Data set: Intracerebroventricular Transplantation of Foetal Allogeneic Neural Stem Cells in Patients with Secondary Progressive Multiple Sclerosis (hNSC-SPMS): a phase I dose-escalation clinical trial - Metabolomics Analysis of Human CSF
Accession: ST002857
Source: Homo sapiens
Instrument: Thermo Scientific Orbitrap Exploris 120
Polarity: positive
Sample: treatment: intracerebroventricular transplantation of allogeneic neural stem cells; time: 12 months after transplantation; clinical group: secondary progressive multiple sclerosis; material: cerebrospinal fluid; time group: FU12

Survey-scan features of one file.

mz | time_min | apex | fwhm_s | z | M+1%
567.0615 | 3.24 | 4.9e4 | 2 | 1 | 42
381.2976 | 3.24 | 4.0e4 | 2 | - | -
95.0605 | 3.24 | 3.9e4 | 3 | - | -
176.1056 | 3.24 | 3.9e4 | 3 | - | -
630.1747 | 3.25 | 5.9e5 | 2 | 1 | 39
703.1173 | 3.25 | 3.0e5 | 2 | 1 | 53
639.1011 | 3.25 | 1.8e5 | 2 | 1 | 45
725.0993 | 3.25 | 1.0e5 | 2 | 1 | 54
861.0739 | 3.25 | 4.7e4 | 2 | 1 | 55
853.0537 | 3.25 | 4.4e4 | 2 | 1 | 47
763.0840 | 3.25 | 3.8e5 | 2 | 1 | 56
785.0659 | 3.25 | 1.1e5 | 2 | 1 | 53
655.1041 | 3.25 | 1.1e5 | 2 | 1 | 58
717.0787 | 3.25 | 8.4e4 | 2 | 1 | 64
711.0704 | 3.25 | 3.9e4 | 1 | 1 | 47
783.1674 | 3.26 | 3.3e5 | 2 | 1 | 57
778.2122 | 3.26 | 7.7e4 | 2 | 1 | 66
361.2222 | 3.26 | 3.8e4 | 5 | - | -
664.2862 | 3.27 | 5.8e5 | 2 | 1 | 56
931.2049 | 3.27 | 6.8e4 | 3 | - | -
933.2045 | 3.27 | 5.6e4 | 2 | 1 | 46
702.2141 | 3.27 | 4.8e5 | 2 | 1 | 63
775.1570 | 3.27 | 1.8e5 | 2 | 1 | 65
913.1984 | 3.27 | 1.3e5 | 2 | - | -
431.9173 | 3.27 | 7.5e4 | 2 | - | -
488.8725 | 3.27 | 7.1e4 | 2 | - | -
841.1574 | 3.27 | 5.9e4 | 1 | - | -
150.1277 | 3.27 | 5.5e4 | 22 | - | -
729.1518 | 3.27 | 5.1e4 | 1 | 1 | 74
124.0871 | 3.28 | 5.1e5 | 1 | - | -
667.1770 | 3.28 | 1.8e5 | 2 | 1 | 49
87.0918 | 3.28 | 1.5e5 | 1 | - | -
744.8524 | 3.28 | 5.9e4 | 1 | - | -
842.1560 | 3.28 | 5.2e4 | 1 | - | -
845.1130 | 3.28 | 1.4e5 | 1 | 1 | 78
840.1582 | 3.28 | 6.5e4 | 1 | - | -
603.1046 | 3.29 | 9.8e4 | 1 | - | -
665.0881 | 3.29 | 1.7e5 | 1 | - | -
73.0465 | 3.29 | 1.7e5 | 3 | - | -
769.1251 | 3.30 | 6.6e5 | 3 | - | -
308.0257 | 3.30 | 5.4e5 | 1 | - | -
207.0322 | 3.30 | 2.6e5 | 2 | - | -
298.0819 | 3.30 | 2.2e5 | 2 | - | -
158.4125 | 3.30 | 1.9e5 | 2 | - | -
618.1266 | 3.30 | 7.7e5 | 2 | - | -
299.0618 | 3.30 | 6.4e5 | 2 | - | -
429.0888 | 3.30 | 5.7e5 | 2 | - | -
373.0807 | 3.30 | 4.9e5 | 1 | - | -
264.0903 | 3.30 | 4.5e5 | 2 | - | -
167.0554 | 3.30 | 4.4e5 | 2 | - | -
322.0777 | 3.30 | 3.0e5 | 2 | - | -
242.0738 | 3.30 | 2.8e5 | 3 | - | -
691.1091 | 3.30 | 2.8e5 | 2 | - | -
693.1065 | 3.30 | 2.5e5 | 2 | - | -
249.0585 | 3.30 | 2.5e5 | 3 | - | -
190.0715 | 3.30 | 2.3e5 | 2 | - | -
281.0516 | 3.30 | 2.2e5 | 3 | - | -
620.1245 | 3.30 | 2.1e5 | 2 | - | -
149.0449 | 3.30 | 2.1e5 | 3 | - | -
375.0950 | 3.30 | 2.0e5 | 2 | - | -
449.1140 | 3.30 | 1.9e5 | 2 | - | -
597.1365 | 3.30 | 1.6e5 | 3 | - | -
79.0292 | 3.30 | 1.3e5 | 4 | - | -
619.1166 | 3.31 | 2.1e5 | 2 | - | -
227.9549 | 3.31 | 2.3e5 | 5 | - | -
619.1272 | 3.32 | 3.1e5 | 2 | - | -
363.9298 | 3.32 | 1.4e5 | 2 | - | -
659.2250 | 3.32 | 4.9e5 | 3 | - | -
615.1641 | 3.32 | 4.3e5 | 2 | - | -
770.1259 | 3.32 | 4.3e5 | 3 | 1 | 48
654.2101 | 3.32 | 4.3e5 | 1 | 1 | 48
634.8764 | 3.32 | 3.7e5 | 11 | - | -
702.8639 | 3.32 | 3.1e5 | 11 | - | -
80.0370 | 3.33 | 2.3e5 | 3 | - | -
270.9778 | 3.33 | 1.9e5 | 4 | - | -
876.5695 | 3.33 | 1.4e5 | 2 | - | -
653.1221 | 3.33 | 1.3e5 | 4 | - | -
643.2108 | 3.33 | 1.2e5 | 2 | - | -
105.9538 | 3.33 | 1.1e5 | 1 | - | -
102.1279 | 3.33 | 3.4e5 | 3 | - | -
667.1762 | 3.33 | 1.6e5 | 2 | - | -
87.0918 | 3.33 | 7.7e5 | 1 | - | -
519.1390 | 3.33 | 5.3e5 | 2 | 1 | 41
126.1027 | 3.33 | 4.3e5 | 2 | - | -
114.0735 | 3.33 | 3.8e5 | 2 | - | -
702.2139 | 3.33 | 3.6e5 | 2 | - | -
111.0919 | 3.33 | 3.1e5 | 2 | - | -
331.2844 | 3.33 | 2.6e5 | 2 | - | -
101.0711 | 3.33 | 2.4e5 | 2 | - | -
112.0871 | 3.33 | 2.2e5 | 2 | - | -
537.1497 | 3.33 | 1.8e5 | 2 | - | -
447.0995 | 3.33 | 1.8e5 | 1 | - | -
69.0446 | 3.33 | 1.7e5 | 2 | - | -
627.1192 | 3.33 | 1.6e5 | 1 | - | -
174.1277 | 3.33 | 1.3e5 | 3 | - | -
411.0938 | 3.33 | 1.1e5 | 21 | - | -
108.0684 | 3.33 | 1.0e5 | 1 | - | -
158.0964 | 3.33 | 9.9e4 | 2 | - | -
88.0758 | 3.33 | 9.8e4 | 1 | - | -
217.1048 | 3.33 | 9.5e4 | 2 | - | -
775.1566 | 3.33 | 8.7e4 | 1 | - | -
915.1967 | 3.33 | 8.0e4 | 1 | - | -
912.1976 | 3.34 | 2.1e5 | 1 | - | -
556.1728 | 3.34 | 1.8e5 | 2 | - | -
719.2058 | 3.34 | 1.5e5 | 1 | - | -
147.9837 | 3.34 | 1.4e5 | 2 | - | -
704.2119 | 3.34 | 1.2e5 | 2 | - | -
720.2068 | 3.34 | 1.2e5 | 2 | 1 | 46
170.0964 | 3.34 | 1.1e5 | 1 | - | -
710.1677 | 3.34 | 1.0e5 | 2 | - | -
563.1257 | 3.34 | 8.1e4 | 2 | - | -
743.1752 | 3.34 | 7.8e4 | 1 | - | -
383.2042 | 3.34 | 6.4e4 | 2 | - | -
67.0416 | 3.34 | 6.1e4 | 3 | - | -
145.9792 | 3.34 | 6.1e4 | 1 | - | -
714.2502 | 3.34 | 5.9e4 | 1 | - | -
128.9043 | 3.34 | 4.6e4 | 1 | - | -
917.1530 | 3.34 | 1.5e5 | 2 | 1 | 67
745.1545 | 3.34 | 1.3e5 | 1 | - | -
480.1574 | 3.34 | 9.4e4 | 2 | - | -
853.1335 | 3.34 | 6.4e4 | 1 | - | -
141.1023 | 3.34 | 5.6e4 | 1 | - | -
554.1762 | 3.35 | 5.8e5 | 15 | - | -
686.1827 | 3.35 | 1.9e5 | 2 | 1 | 54
693.1175 | 3.35 | 1.9e5 | 2 | 1 | 55
691.1379 | 3.35 | 2.1e5 | 4 | 1 | 60
488.1096 | 3.35 | 5.4e4 | 2 | - | -
810.5972 | 3.35 | 4.4e4 | 3 | - | -
140.0683 | 3.36 | 2.4e5 | 3 | - | -
783.5715 | 3.36 | 4.9e4 | 4 | - | -
739.6067 | 3.37 | 2.5e5 | 2 | 1 | 48
124.0871 | 3.37 | 1.8e5 | 1 | - | -
386.2752 | 3.37 | 1.1e5 | 2 | 2 | 67
449.2851 | 3.37 | 8.2e4 | 2 | 1 | 23
565.4295 | 3.37 | 6.1e4 | 2 | 2 | 86
826.5000 | 3.37 | 4.1e4 | 2 | 1 | 58
341.3051 | 3.38 | 5.9e5 | 2 | 1 | 19
267.2683 | 3.38 | 4.8e4 | 2 | - | -
367.2455 | 3.38 | 3.8e4 | 17 | - | -
248.1476 | 3.38 | 1.1e5 | 3 | - | -
486.1126 | 3.38 | 2.6e5 | 21 | - | -
304.8944 | 3.38 | 4.3e4 | 3 | - | -
845.1133 | 3.39 | 4.7e5 | 1 | 1 | 66
619.0986 | 3.39 | 4.6e5 | 2 | 1 | 40
373.0805 | 3.39 | 4.3e4 | 2 | - | -
353.2663 | 3.39 | 3.9e4 | 19 | - | -
614.1433 | 3.39 | 2.2e5 | 2 | 1 | 51
805.1496 | 3.39 | 1.3e5 | 1 | 1 | 79
806.2443 | 3.39 | 1.1e5 | 1 | 1 | 65
840.1576 | 3.39 | 9.1e4 | 1 | 1 | 84
555.1764 | 3.40 | 2.3e5 | 11 | - | -
820.1919 | 3.40 | 1.0e5 | 5 | - | -
799.1415 | 3.40 | 7.8e4 | 2 | 1 | 69
701.1379 | 3.40 | 7.2e4 | 4 | 1 | 51
723.1643 | 3.40 | 6.2e4 | 3 | 1 | 54
118.1228 | 3.40 | 4.5e4 | 7 | - | -
926.1738 | 3.40 | 4.3e4 | 4 | 1 | 76
87.0918 | 3.40 | 2.1e5 | 1 | - | -
880.2639 | 3.40 | 1.3e5 | 4 | 1 | 76
166.0974 | 3.40 | 4.4e4 | 2 | - | -
124.0871 | 3.41 | 3.6e5 | 1 | - | -
83.0605 | 3.41 | 2.9e5 | 1 | - | -
931.2031 | 3.41 | 7.0e4 | 5 | 1 | 82
101.0712 | 3.41 | 6.9e4 | 1 | - | -
880.1667 | 3.41 | 6.5e4 | 6 | - | -
883.2609 | 3.41 | 5.4e4 | 4 | 1 | 39
631.1716 | 3.41 | 1.1e5 | 3 | - | -
632.1719 | 3.41 | 7.4e4 | 4 | - | -
145.9792 | 3.41 | 6.5e4 | 18 | - | -
873.1602 | 3.41 | 4.1e4 | 4 | 1 | 75
817.1937 | 3.42 | 3.4e5 | 5 | 1 | 73
649.1247 | 3.42 | 1.1e5 | 3 | 1 | 48
878.2469 | 3.42 | 7.4e4 | 4 | 1 | 54
112.0181 | 3.42 | 5.7e4 | 9 | - | -
821.1901 | 3.42 | 5.0e4 | 4 | 1 | 56
561.1281 | 3.42 | 5.2e5 | 21 | - | -
702.2140 | 3.42 | 4.2e5 | 3 | 1 | 63
145.9855 | 3.42 | 3.2e5 | 6 | - | -
626.2161 | 3.42 | 1.9e5 | 4 | 1 | 59
103.9555 | 3.42 | 1.5e5 | 4 | - | -
882.2616 | 3.42 | 9.9e4 | 4 | - | -
595.1373 | 3.42 | 7.6e4 | 4 | - | -
925.1736 | 3.42 | 5.7e4 | 4 | - | -
503.1080 | 3.42 | 4.0e4 | 2 | - | -
559.0955 | 3.42 | 1.5e5 | 2 | 1 | 37
655.1332 | 3.42 | 6.2e4 | 4 | 1 | 50
521.1185 | 3.42 | 6.2e4 | 2 | 1 | 35
881.1673 | 3.42 | 5.1e4 | 5 | 1 | 66
725.1437 | 3.42 | 4.1e4 | 5 | 1 | 66
124.0871 | 3.43 | 3.7e5 | 2 | - | -
83.0605 | 3.43 | 2.7e5 | 1 | - | -
554.1400 | 3.43 | 5.8e4 | 2 | 1 | 43
111.0918 | 3.43 | 5.0e4 | 1 | - | -
691.3976 | 3.43 | 8.4e4 | 3 | 1 | 47
698.5000 | 3.43 | 8.3e4 | 3 | 1 | 47
747.1524 | 3.43 | 8.3e4 | 5 | 1 | 42
685.1874 | 3.43 | 4.2e4 | 4 | - | -
670.4684 | 3.44 | 7.5e5 | 3 | 1 | 42
653.4412 | 3.44 | 5.2e4 | 2 | 1 | 52
696.4840 | 3.44 | 4.3e4 | 3 | - | -
745.1544 | 3.44 | 1.6e5 | 5 | - | -
179.0927 | 3.44 | 4.0e4 | 4 | - | -
856.1725 | 3.45 | 4.1e4 | 5 | - | -
727.1437 | 3.45 | 1.1e5 | 3 | 1 | 54
693.1174 | 3.46 | 2.0e5 | 3 | - | -
746.1548 | 3.46 | 1.0e5 | 5 | - | -
835.1239 | 3.46 | 2.9e5 | 3 | 1 | 67
877.1605 | 3.46 | 1.3e5 | 3 | - | -
859.1306 | 3.46 | 8.8e4 | 4 | 1 | 86
695.1147 | 3.46 | 8.5e4 | 3 | 1 | 52
857.1063 | 3.46 | 6.8e4 | 3 | - | -
854.1751 | 3.46 | 6.4e4 | 4 | 1 | 70
789.1184 | 3.46 | 3.8e4 | 3 | 1 | 67
688.1620 | 3.47 | 9.0e4 | 2 | 1 | 55
940.2314 | 3.47 | 5.6e4 | 3 | 1 | 81
113.0711 | 3.47 | 5.4e5 | 1 | - | -
124.0871 | 3.47 | 5.3e5 | 1 | - | -
85.0762 | 3.47 | 4.1e5 | 2 | - | -
83.0605 | 3.47 | 3.4e5 | 1 | - | -
87.0918 | 3.47 | 1.7e5 | 2 | - | -
128.1183 | 3.47 | 1.3e5 | 2 | - | -
163.0978 | 3.47 | 1.1e5 | 2 | - | -
126.1027 | 3.47 | 1.0e5 | 2 | - | -
110.0715 | 3.47 | 8.1e4 | 2 | - | -
101.0712 | 3.47 | 7.3e4 | 2 | - | -
95.0605 | 3.47 | 7.0e4 | 2 | - | -
111.0919 | 3.47 | 6.8e4 | 2 | - | -
112.0871 | 3.47 | 4.6e4 | 2 | - | -
138.1026 | 3.47 | 3.9e4 | 1 | - | -
878.1614 | 3.47 | 9.8e4 | 3 | 1 | 86
141.1023 | 3.47 | 7.3e4 | 18 | - | -
805.1496 | 3.48 | 8.4e4 | 2 | 1 | 57
799.1413 | 3.48 | 7.9e4 | 2 | 1 | 68
776.2328 | 3.49 | 7.9e4 | 6 | 1 | 70
761.2022 | 3.50 | 4.7e4 | 5 | - | -
856.2064 | 3.50 | 4.9e4 | 5 | - | -
765.1571 | 3.51 | 4.8e4 | 4 | 1 | 65
762.2006 | 3.51 | 3.9e4 | 2 | 1 | 33
693.1174 | 3.51 | 1.7e5 | 2 | 1 | 62
420.8851 | 3.51 | 1.1e5 | 12 | - | -
760.2015 | 3.51 | 8.7e4 | 5 | - | -
692.8350 | 3.51 | 4.6e4 | 12 | - | -
647.1664 | 3.52 | 7.0e4 | 2 | - | -
474.9401 | 3.52 | 4.7e4 | 13 | - | -
422.8821 | 3.52 | 4.1e4 | 10 | - | -
110.5218 | 3.52 | 4.0e4 | 3 | - | -
709.1483 | 3.52 | 3.8e4 | 2 | 1 | 47
529.0847 | 3.52 | 2.9e5 | 2 | 1 | 41
524.1293 | 3.52 | 1.2e5 | 2 | 1 | 38
724.1647 | 3.52 | 9.1e4 | 2 | - | -
624.8478 | 3.52 | 4.5e4 | 11 | - | -
743.2605 | 3.53 | 5.0e5 | 4 | 1 | 66
135.0029 | 3.53 | 1.2e5 | 17 | - | -
619.1351 | 3.53 | 5.1e4 | 2 | 1 | 35
507.1026 | 3.53 | 4.6e4 | 3 | 1 | 38
124.0871 | 3.53 | 4.5e5 | 2 | - | -
83.0605 | 3.53 | 2.8e5 | 2 | - | -
431.0681 | 3.54 | 4.0e4 | 2 | - | -
738.3050 | 3.54 | 1.7e5 | 4 | 1 | 62
780.1913 | 3.55 | 4.5e5 | 2 | 1 | 67
767.1362 | 3.55 | 3.8e5 | 4 | 1 | 69
594.1584 | 3.55 | 8.9e4 | 4 | - | -
952.3047 | 3.55 | 6.2e4 | 5 | - | -
745.1537 | 3.55 | 4.5e4 | 2 | - | -
808.2232 | 3.55 | 4.2e4 | 1 | - | -
807.1284 | 3.55 | 3.9e4 | 2 | 1 | 70
703.4550 | 3.55 | 3.4e5 | 5 | 1 | 53
934.2223 | 3.55 | 2.9e5 | 8 | 1 | 39
698.4996 | 3.55 | 1.3e5 | 4 | 1 | 53
889.2332 | 3.55 | 1.2e5 | 8 | 1 | 89
727.1437 | 3.55 | 7.3e4 | 1 | 1 | 68
765.1792 | 3.55 | 6.9e4 | 4 | - | -
746.1545 | 3.55 | 4.2e4 | 2 | 1 | 57
719.2281 | 3.56 | 1.8e5 | 4 | 1 | 37
329.1596 | 3.56 | 6.8e4 | 10 | - | -
667.1770 | 3.57 | 1.0e5 | 5 | 1 | 46
892.2314 | 3.57 | 4.6e4 | 6 | 1 | 52
933.2230 | 3.57 | 6.9e5 | 8 | - | -
294.9390 | 3.57 | 6.2e5 | 20 | 1 | 6
147.9837 | 3.57 | 1.8e5 | 18 | - | -
737.1591 | 3.57 | 6.3e4 | 4 | 1 | 56
406.9526 | 3.57 | 4.2e4 | 7 | - | -
218.9197 | 3.58 | 6.7e4 | 19 | - | -
642.2108 | 3.58 | 4.6e4 | 2 | 1 | 52
936.2207 | 3.58 | 4.3e4 | 6 | - | -
248.1699 | 3.58 | 4.1e4 | 18 | - | -
310.3105 | 3.58 | 4.0e4 | 2 | - | -
954.3018 | 3.58 | 3.9e4 | 7 | - | -
87.0918 | 3.58 | 4.4e5 | 1 | - | -
111.0919 | 3.58 | 2.8e5 | 1 | - | -
163.0978 | 3.58 | 2.4e5 | 2 | - | -
101.0711 | 3.58 | 2.2e5 | 1 | - | -
153.1135 | 3.58 | 1.6e5 | 2 | - | -
112.0871 | 3.58 | 1.5e5 | 1 | - | -
149.0822 | 3.58 | 9.7e4 | 1 | - | -
125.0711 | 3.58 | 7.9e4 | 2 | - | -
179.0927 | 3.58 | 7.5e4 | 2 | - | -
165.1135 | 3.58 | 7.0e4 | 4 | - | -
155.1291 | 3.58 | 6.8e4 | 2 | - | -
167.1291 | 3.58 | 6.6e4 | 2 | - | -
151.0978 | 3.58 | 6.5e4 | 3 | - | -
161.0822 | 3.58 | 6.3e4 | 2 | - | -
101.1075 | 3.58 | 6.2e4 | 1 | - | -
148.0869 | 3.58 | 6.1e4 | 2 | - | -
176.1056 | 3.58 | 5.7e4 | 2 | - | -
202.1087 | 3.58 | 5.5e4 | 1 | - | -
152.1182 | 3.58 | 4.9e4 | 2 | - | -
160.0743 | 3.58 | 4.8e4 | 2 | - | -
82.0526 | 3.58 | 4.8e4 | 2 | - | -
167.0927 | 3.58 | 4.7e4 | 2 | - | -
138.0663 | 3.58 | 4.4e4 | 2 | - | -
119.0857 | 3.58 | 3.8e4 | 1 | - | -
945.1998 | 3.59 | 1.6e5 | 9 | 1 | 89
647.1663 | 3.59 | 1.0e5 | 2 | 1 | 59
488.8726 | 3.59 | 9.6e4 | 12 | - | -
786.1661 | 3.59 | 5.7e4 | 3 | 1 | 39
691.1745 | 3.59 | 9.8e4 | 5 | 1 | 65
744.8525 | 3.59 | 9.5e4 | 11 | - | -
953.3038 | 3.59 | 4.5e4 | 7 | - | -
223.9884 | 3.59 | 4.1e4 | 20 | - | -
498.9015 | 3.60 | 7.5e5 | 13 | - | -
718.2089 | 3.60 | 4.1e5 | 2 | 1 | 67
216.9227 | 3.60 | 1.9e5 | 21 | - | -
228.9557 | 3.60 | 6.5e4 | 21 | - | -
844.1348 | 3.60 | 4.3e4 | 3 | 1 | 63
838.8388 | 3.60 | 1.4e5 | 21 | - | -
686.2192 | 3.60 | 1.0e5 | 5 | 1 | 64
184.9855 | 3.60 | 6.7e4 | 20 | - | -
739.1380 | 3.60 | 4.4e4 | 2 | 1 | 63
472.9022 | 3.61 | 2.3e5 | 13 | 1 | 9
947.1985 | 3.61 | 1.2e5 | 8 | 1 | 61
843.1339 | 3.61 | 5.1e4 | 3 | - | -
880.8265 | 3.61 | 4.0e4 | 8 | - | -
103.9555 | 3.61 | 1.7e5 | 11 | - | -
700.2348 | 3.62 | 5.3e4 | 5 | 1 | 57
352.8976 | 3.62 | 9.0e4 | 12 | - | -
110.5218 | 3.62 | 4.0e4 | 3 | - | -
704.1933 | 3.63 | 7.2e5 | 2 | 1 | 66
669.1563 | 3.63 | 4.1e5 | 2 | 1 | 64
610.1846 | 3.63 | 1.8e5 | 6 | - | -
777.1363 | 3.63 | 9.7e4 | 2 | 1 | 57
731.1307 | 3.63 | 4.6e4 | 2 | - | -
126.1027 | 3.64 | 1.2e5 | 2 | - | -
153.1135 | 3.64 | 7.5e4 | 2 | - | -
732.2246 | 3.64 | 5.6e4 | 2 | 1 | 62
579.1059 | 3.64 | 3.9e4 | 2 | - | -
769.1151 | 3.64 | 3.9e4 | 4 | 1 | 61
693.1173 | 3.64 | 2.5e5 | 2 | 1 | 64
103.9556 | 3.64 | 1.4e5 | 3 | - | -
536.1657 | 3.65 | 4.3e5 | 4 | 1 | 44
541.1212 | 3.65 | 1.8e5 | 4 | 1 | 39
128.1183 | 3.65 | 1.8e5 | 2 | - | -
688.1616 | 3.65 | 1.7e5 | 2 | 1 | 64
163.0978 | 3.65 | 1.0e5 | 2 | - | -
111.0919 | 3.65 | 1.0e5 | 2 | - | -
611.1850 | 3.65 | 9.4e4 | 6 | - | -
110.0715 | 3.65 | 8.4e4 | 2 | - | -
835.1243 | 3.65 | 5.3e4 | 2 | 1 | 70
789.1174 | 3.65 | 4.3e4 | 3 | - | -
793.2251 | 3.65 | 4.2e4 | 3 | 1 | 69
176.1056 | 3.65 | 4.1e4 | 2 | - | -
99.0555 | 3.65 | 5.4e5 | 2 | - | -
124.0871 | 3.65 | 4.8e5 | 1 | - | -
113.0711 | 3.65 | 4.6e5 | 3 | - | -
85.0761 | 3.65 | 4.2e5 | 2 | - | -
762.1810 | 3.65 | 3.5e5 | 2 | 1 | 61
83.0605 | 3.65 | 2.9e5 | 1 | - | -
767.1363 | 3.65 | 2.1e5 | 2 | 1 | 68
97.0762 | 3.65 | 1.3e5 | 2 | - | -
817.2794 | 3.65 | 7.6e4 | 4 | 1 | 70
136.0870 | 3.65 | 5.6e4 | 2 | - | -
138.1027 | 3.65 | 4.5e4 | 2 | - | -
98.0715 | 3.65 | 4.3e4 | 2 | - | -
82.0526 | 3.65 | 4.0e4 | 3 | - | -
101.0348 | 3.65 | 5.1e4 | 2 | - | -
727.1625 | 3.66 | 7.4e4 | 1 | - | -
332.2876 | 3.66 | 6.2e4 | 1 | - | -
171.1492 | 3.66 | 5.7e4 | 17 | - | -
761.1033 | 3.66 | 4.8e4 | 1 | - | -
321.2399 | 3.66 | 3.9e4 | 3 | - | -
110.5219 | 3.67 | 5.1e4 | 1 | - | -
112.1121 | 3.67 | 4.8e4 | 3 | - | -
615.1398 | 3.67 | 3.9e4 | 6 | - | -
780.1942 | 3.67 | 6.3e5 | 2 | - | -
745.1541 | 3.67 | 1.0e5 | 3 | - | -
75.0998 | 3.67 | 5.3e4 | 2 | - | -
150.1277 | 3.67 | 5.3e4 | 21 | - | -
729.1403 | 3.68 | 4.5e4 | 2 | - | -
872.1598 | 3.68 | 8.6e4 | 5 | - | -
100.1123 | 3.68 | 5.7e4 | 19 | - | -
389.1119 | 3.69 | 4.5e5 | 4 | - | -
746.1896 | 3.69 | 3.1e5 | 4 | - | -
79.0291 | 3.69 | 1.3e5 | 5 | - | -
751.1426 | 3.69 | 8.3e4 | 3 | - | -
761.5918 | 3.69 | 5.2e4 | 2 | - | -
807.1655 | 3.69 | 3.2e5 | 5 | 1 | 44
80.0370 | 3.69 | 2.3e5 | 7 | - | -
357.0670 | 3.69 | 1.7e5 | 3 | - | -
382.0446 | 3.69 | 1.6e5 | 4 | - | -
225.0606 | 3.69 | 7.3e4 | 4 | - | -
